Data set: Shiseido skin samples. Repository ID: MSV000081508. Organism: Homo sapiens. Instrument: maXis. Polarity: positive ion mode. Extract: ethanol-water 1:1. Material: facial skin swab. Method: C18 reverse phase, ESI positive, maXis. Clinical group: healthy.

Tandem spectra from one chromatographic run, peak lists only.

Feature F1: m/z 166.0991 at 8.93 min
{"peaks": [[126.0557, 21], [166.0965, 100]]}

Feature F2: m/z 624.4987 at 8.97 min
{"peaks": [[142.0893, 14], [181.1950, 12], [184.8923, 9], [199.1732, 12], [205.1618, 7], [243.2110, 12], [291.1301, 12], [308.2271, 21], [309.2205, 9], [310.2892, 14], [311.2076, 8], [316.1910, 10], [322.8556, 8], [344.8139, 15], [345.8131, 7], [401.2376, 12], [401.3022, 7], [402.3398, 19], [446.7869, 11], [459.0167, 11], [466.7567, 8], [474.7999, 16], [489.3181, 7], [502.7711, 7], [512.7731, 18], [525.3188, 22], [534.8892, 11], [544.6931, 9], [554.3819, 10], [557.7479, 8], [558.7623, 14], [621.9609, 14], [622.0226, 10], [622.5077, 10], [622.8521, 18], [624.5042, 100]]}

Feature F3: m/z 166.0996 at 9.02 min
{"peaks": [[108.9059, 22], [109.1025, 33], [124.0957, 39], [125.0853, 24], [150.0878, 15], [166.0960, 100]]}

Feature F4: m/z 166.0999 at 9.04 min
{"peaks": [[105.0950, 5], [118.0687, 28], [124.0868, 20], [149.0930, 30], [166.0991, 100]]}

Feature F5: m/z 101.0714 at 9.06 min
{"peaks": [[89.2932, 4], [101.0720, 100]]}

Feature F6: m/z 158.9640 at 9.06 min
{"peaks": [[90.9776, 100], [158.9677, 19]]}

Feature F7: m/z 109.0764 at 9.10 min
{"peaks": [[109.0757, 100], [109.1232, 16]]}

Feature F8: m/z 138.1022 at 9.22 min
{"peaks": [[99.0882, 27], [110.0721, 28], [119.0493, 14], [138.0989, 100]]}

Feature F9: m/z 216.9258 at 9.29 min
{"peaks": [[148.9325, 78], [174.1032, 100], [174.9625, 79]]}

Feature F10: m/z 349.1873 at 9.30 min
{"peaks": [[90.9773, 13], [181.8988, 10], [212.0316, 13], [300.8958, 10], [321.9923, 11], [347.1620, 11], [347.3156, 11], [349.1864, 100]]}

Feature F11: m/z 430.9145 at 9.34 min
{"peaks": [[90.9766, 100], [90.9974, 32], [158.9626, 98], [179.9776, 38], [222.9141, 13], [226.9564, 50], [300.8796, 39], [308.9762, 20], [364.0045, 28], [368.8824, 41], [383.8598, 31], [387.8574, 30], [429.3156, 32]]}

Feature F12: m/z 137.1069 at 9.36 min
{"peaks": [[136.0750, 39], [136.0894, 31], [136.1166, 39], [137.0830, 53], [137.1087, 100]]}

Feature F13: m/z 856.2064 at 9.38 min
{"peaks": [[117.0950, 20], [223.0590, 13], [232.9035, 14], [234.1774, 13], [299.2454, 11], [355.0773, 16], [357.0853, 11], [371.0969, 11], [388.0611, 11], [445.4456, 12], [522.1504, 9], [540.7109, 12], [544.7698, 9], [547.4251, 9], [551.4873, 14], [627.6865, 12], [679.4490, 15], [680.6993, 10], [688.9786, 9], [749.6752, 8], [754.6239, 14], [767.7484, 9], [769.5338, 11], [772.6511, 9], [791.6607, 9], [809.7628, 12], [852.5777, 20], [852.7908, 9], [853.5445, 12], [853.5881, 16], [853.7189, 25], [854.1004, 17], [854.1750, 17], [854.4738, 10], [854.5527, 17], [856.2109, 100]]}

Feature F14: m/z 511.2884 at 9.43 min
{"peaks": [[142.9390, 100], [143.9517, 7], [144.9339, 12], [150.9312, 13], [160.9425, 11], [184.1165, 11], [236.9470, 10], [240.9153, 7], [246.0775, 12], [262.8795, 13], [265.1774, 8], [306.9006, 9], [326.8750, 13], [362.8477, 7], [376.8884, 18], [379.1970, 16], [404.7647, 8], [407.0526, 13], [420.7909, 11], [466.8364, 14], [467.8673, 9], [468.9717, 13], [469.3770, 26], [469.9944, 7], [472.9147, 9], [511.2889, 56]]}

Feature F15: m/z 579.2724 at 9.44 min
{"peaks": [[164.9226, 100], [166.9186, 9], [182.9028, 8], [182.9296, 18], [240.9180, 5], [244.8844, 8], [251.0394, 8], [283.2722, 9], [312.8703, 9], [315.9844, 7], [321.8526, 5], [340.8842, 10], [342.8382, 8], [352.8388, 14], [372.8865, 13], [382.8379, 5], [404.0625, 5], [446.8406, 8], [450.8383, 5], [469.3683, 11], [512.8422, 6], [518.7466, 11], [534.0805, 16], [534.8644, 6], [536.8491, 4], [552.1918, 8], [564.8090, 5]]}

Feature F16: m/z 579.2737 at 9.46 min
{"peaks": [[101.0686, 9], [160.9534, 5], [164.9210, 100], [174.0294, 8], [210.9342, 7], [218.9440, 12], [241.0689, 6], [371.8861, 7], [374.9049, 9], [380.8330, 8], [382.8309, 6], [385.8269, 4], [386.8029, 4], [423.2575, 9], [442.7516, 5], [460.8190, 6], [468.8194, 6], [468.8709, 6], [486.7753, 6], [490.7671, 8], [511.2114, 5], [513.9101, 11], [516.8552, 4], [523.2767, 6], [531.7482, 6], [535.0092, 4], [536.7841, 5], [563.0401, 7], [564.6950, 7]]}

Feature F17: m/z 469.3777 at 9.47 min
{"peaks": [[287.1694, 11], [301.0103, 9], [344.8135, 9], [422.7895, 16], [440.7939, 10], [451.3937, 3], [467.3947, 5], [469.3721, 100]]}

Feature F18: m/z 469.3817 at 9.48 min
{"peaks": [[82.9441, 21], [162.9049, 23], [195.0009, 16], [216.9218, 23], [287.1701, 35], [324.8965, 6], [344.8105, 17], [362.8225, 31], [422.7893, 5], [423.7938, 22], [442.7872, 11], [450.9346, 23], [467.1143, 23], [469.3853, 100]]}

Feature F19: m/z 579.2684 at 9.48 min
{"peaks": [[89.0592, 9], [164.9198, 100], [166.9107, 8], [210.9249, 15], [213.0250, 7], [216.9168, 5], [284.9147, 9], [286.8286, 5], [312.8765, 6], [376.8891, 4], [382.8420, 4], [412.8893, 6], [417.8901, 5], [444.8897, 15], [446.9835, 5], [451.9650, 5], [452.9261, 7], [462.2399, 6], [486.7375, 7], [490.9187, 6], [511.2910, 5], [558.7651, 5], [577.3816, 9], [577.4259, 4], [577.5218, 6], [579.2688, 6]]}

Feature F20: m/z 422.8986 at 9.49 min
{"peaks": [[90.9753, 14], [93.0318, 5], [162.0501, 20], [222.9058, 100], [240.9140, 69], [241.9139, 28], [244.9004, 13], [252.8765, 17], [252.9776, 13], [261.8542, 4], [262.8587, 20], [281.9198, 7], [282.8659, 16], [290.3395, 4], [297.0020, 13], [308.9048, 81], [309.8998, 12], [320.8285, 13], [320.8540, 19], [330.8867, 16], [337.1156, 16], [340.8745, 18], [342.8699, 18], [360.8487, 13], [360.8977, 8], [361.8513, 15], [374.9080, 14], [377.9001, 13], [421.2250, 10], [421.3235, 15]]}

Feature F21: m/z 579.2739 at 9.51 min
{"peaks": [[142.9378, 10], [160.9543, 11], [164.9185, 100], [166.9133, 11], [182.9252, 10], [210.9283, 22], [240.9182, 7], [266.1592, 10], [277.2143, 11], [348.8893, 6], [364.8209, 7], [366.2679, 7], [382.8210, 8], [399.0507, 12], [400.8347, 6], [418.0594, 7], [422.8215, 8], [424.8232, 9], [436.8487, 7], [444.7613, 14], [450.8201, 12], [460.8089, 7], [462.7532, 4], [466.7699, 10], [485.7493, 7], [485.7896, 4], [487.7230, 5], [506.8486, 8], [510.1235, 8], [513.9088, 6], [534.8386, 11], [535.8439, 8], [537.6591, 5], [576.7302, 5], [577.3493, 11], [579.2736, 10]]}

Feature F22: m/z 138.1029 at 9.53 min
{"peaks": [[121.0790, 17], [138.1045, 100]]}

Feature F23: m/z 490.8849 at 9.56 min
{"peaks": [[90.9757, 42], [140.1001, 6], [144.0269, 6], [158.9630, 30], [218.9360, 33], [222.9087, 56], [240.9178, 100], [241.2200, 11], [244.8829, 20], [262.9083, 23], [280.9207, 33], [308.9045, 23], [322.8710, 29], [324.0115, 12], [330.8938, 5], [348.9009, 19], [376.8804, 22], [376.9151, 21], [377.9973, 23], [398.8723, 29], [399.8674, 44], [400.8465, 46], [418.8300, 23], [418.8718, 16], [428.8573, 35], [440.9572, 20], [479.5580, 20], [489.2450, 6], [489.2986, 44]]}

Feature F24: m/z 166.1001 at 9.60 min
{"peaks": [[83.0633, 9], [109.0700, 38], [166.1010, 100]]}

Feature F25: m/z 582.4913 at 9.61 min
{"peaks": [[99.1235, 8], [149.1321, 19], [222.9077, 10], [226.9464, 10], [248.2307, 6], [266.2531, 8], [280.8754, 12], [318.2737, 9], [329.9712, 5], [334.2729, 23], [345.1696, 7], [364.2882, 9], [398.8480, 6], [404.8146, 7], [416.9691, 8], [422.8207, 9], [423.8239, 8], [424.8410, 8], [442.1282, 8], [444.8860, 10], [451.8185, 13], [460.8090, 4], [471.8224, 7], [473.8000, 6], [490.8021, 7], [495.3199, 3], [516.8015, 5], [519.8141, 5], [520.8115, 6], [536.8522, 7], [580.5016, 6], [582.4852, 100]]}

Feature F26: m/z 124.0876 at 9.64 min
{"peaks": [[83.0614, 2], [124.0871, 100]]}

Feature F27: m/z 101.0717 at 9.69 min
{"peaks": [[100.1126, 13], [101.0712, 100], [101.2212, 3]]}

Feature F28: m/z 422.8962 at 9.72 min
{"peaks": [[216.9316, 27], [218.9197, 6], [222.9065, 26], [223.9064, 11], [226.9486, 19], [240.9176, 100], [241.9167, 23], [280.9117, 19], [286.9709, 24], [308.9149, 14], [310.9285, 21], [320.8612, 15], [360.8586, 11], [370.1980, 13], [376.8851, 21], [377.1315, 6], [377.3779, 5], [380.3911, 12]]}

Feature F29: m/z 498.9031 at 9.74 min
{"peaks": [[158.9726, 52], [159.9703, 33], [216.9203, 47], [226.9606, 100], [300.8930, 32], [322.8719, 51], [324.7911, 12], [380.8296, 21], [390.8507, 12], [394.0719, 9], [436.8506, 62], [440.0414, 17], [450.8058, 26], [452.8465, 23], [453.0299, 29], [454.7687, 22], [497.2969, 36]]}

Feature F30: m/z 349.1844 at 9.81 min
{"peaks": [[112.0921, 3], [226.9498, 11], [247.7898, 4], [257.2946, 3], [275.0629, 12], [308.2044, 18], [312.9628, 11], [349.1841, 100]]}

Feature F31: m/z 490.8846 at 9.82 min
{"peaks": [[158.9616, 49], [173.0190, 8], [222.9148, 67], [224.9012, 41], [226.9577, 31], [240.9162, 54], [244.8882, 38], [270.9797, 25], [280.9145, 7], [286.0731, 31], [304.8565, 29], [308.9106, 100], [310.8985, 14], [321.3651, 8], [322.8608, 37], [330.8936, 35], [338.8626, 30], [355.0393, 29], [376.8881, 27], [382.8320, 13], [398.8758, 28], [398.9026, 51], [400.7966, 28], [400.8645, 39], [402.8349, 19], [419.2304, 22], [426.8490, 49], [428.8233, 21], [432.1215, 17], [444.8867, 51], [445.8748, 19], [452.9299, 19], [474.1122, 28], [488.7806, 34], [488.9551, 28], [489.3318, 34]]}

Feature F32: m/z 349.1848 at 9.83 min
{"peaks": [[114.0842, 2], [347.2036, 11], [349.1843, 100]]}

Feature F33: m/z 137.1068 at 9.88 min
{"peaks": [[91.0518, 17], [97.0738, 28], [137.1094, 100]]}

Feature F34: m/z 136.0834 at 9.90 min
{"peaks": [[134.9708, 31], [135.0713, 37], [136.0706, 100]]}

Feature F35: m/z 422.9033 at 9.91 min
{"peaks": [[222.9079, 77], [226.9610, 5], [240.9179, 100], [241.9176, 15], [262.9010, 12], [282.8573, 19], [290.8921, 13], [308.9077, 98], [309.8958, 14], [313.8699, 14], [330.8846, 11], [339.8753, 14], [342.8484, 25], [348.9065, 22], [359.9988, 11], [360.8514, 54], [365.2942, 6], [376.9032, 33], [378.8470, 19], [386.9811, 16]]}

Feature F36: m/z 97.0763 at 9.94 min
{"peaks": [[97.0764, 100]]}

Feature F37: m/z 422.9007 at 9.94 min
{"peaks": [[158.9615, 16], [203.8872, 8], [216.9283, 32], [222.9099, 36], [223.9014, 16], [226.9608, 17], [240.9196, 100], [241.9119, 31], [241.9569, 13], [244.8880, 19], [308.9040, 81], [309.9038, 41], [310.9343, 18], [314.8823, 23], [320.8552, 11], [332.8926, 17], [342.8426, 75], [348.8960, 19], [356.8912, 38], [360.8528, 67], [361.8560, 12], [376.8847, 8], [376.9948, 29], [382.1085, 10]]}

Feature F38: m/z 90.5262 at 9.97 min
{"peaks": [[78.9127, 8], [79.0175, 85], [79.0852, 5], [88.0240, 100]]}

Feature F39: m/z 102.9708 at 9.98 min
{"peaks": [[79.0183, 11], [84.9606, 100], [85.9638, 5], [88.0230, 17], [97.0290, 8], [102.9718, 33]]}

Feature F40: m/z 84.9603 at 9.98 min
{"peaks": [[84.9589, 100]]}

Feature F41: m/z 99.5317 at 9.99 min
{"peaks": [[79.0172, 32], [88.0234, 100], [91.0288, 12], [97.0286, 80]]}

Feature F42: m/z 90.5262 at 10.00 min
{"peaks": [[79.0190, 100], [83.1111, 12], [88.0248, 99], [89.0207, 18]]}

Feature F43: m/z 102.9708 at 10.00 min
{"peaks": [[79.0186, 10], [84.9599, 100], [88.0221, 28], [97.0295, 24], [100.0329, 11], [102.9694, 31]]}
